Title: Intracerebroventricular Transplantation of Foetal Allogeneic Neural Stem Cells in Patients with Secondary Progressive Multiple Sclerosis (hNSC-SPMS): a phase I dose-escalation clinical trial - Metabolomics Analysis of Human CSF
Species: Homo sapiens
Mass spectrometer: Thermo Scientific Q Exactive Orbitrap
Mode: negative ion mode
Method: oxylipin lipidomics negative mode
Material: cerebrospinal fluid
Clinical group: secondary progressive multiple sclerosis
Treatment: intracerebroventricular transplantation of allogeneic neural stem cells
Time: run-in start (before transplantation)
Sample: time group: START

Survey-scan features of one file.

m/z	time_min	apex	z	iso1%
343.9618	2.42	7.2e4	-	-
222.6788	2.42	5.5e4	-	-
215.0094	2.42	5.4e4	-	-
339.9559	2.42	5.0e4	-	-
227.1287	2.42	4.9e4	-	-
332.9323	2.42	4.8e4	-	-
419.9591	2.42	4.3e4	-	-
257.1760	2.42	4.0e4	-	-
581.1409	2.42	3.8e4	1	58
231.9675	2.42	3.7e4	-	-
655.1601	2.42	3.7e4	-	-
331.9243	2.42	3.6e4	-	-
408.9517	2.42	3.2e4	-	-
216.9666	2.42	2.8e4	-	-
355.0285	2.42	2.6e4	-	-
269.0343	2.42	2.5e4	-	-
421.9562	2.42	2.5e4	-	-
230.9136	2.42	2.4e4	-	-
156.9802	2.42	2.4e4	-	-
499.0904	2.42	2.3e4	-	-
283.1555	2.42	2.2e4	-	-
287.1508	2.42	2.1e4	-	-
179.0556	2.42	2.0e4	-	-
238.9317	2.42	2.0e4	-	-
300.0256	2.43	1.3e5	-	-
301.0234	2.43	1.0e5	-	-
405.9255	2.43	6.3e4	-	-
464.1134	2.43	3.7e4	-	-
339.9198	2.43	2.7e4	-	-
331.9334	2.43	2.6e4	-	-
403.1979	2.43	2.4e4	-	-
373.9373	2.43	2.4e4	-	-
144.9423	2.43	2.3e4	-	-
182.1180	2.43	2.1e4	-	-
353.0138	2.44	3.8e4	-	-
236.0963	2.44	2.7e4	-	-
245.9834	2.44	2.4e4	-	-
270.0788	2.45	1.6e5	1	20
146.9224	2.45	6.6e4	-	-
187.1334	2.46	5.7e4	-	-
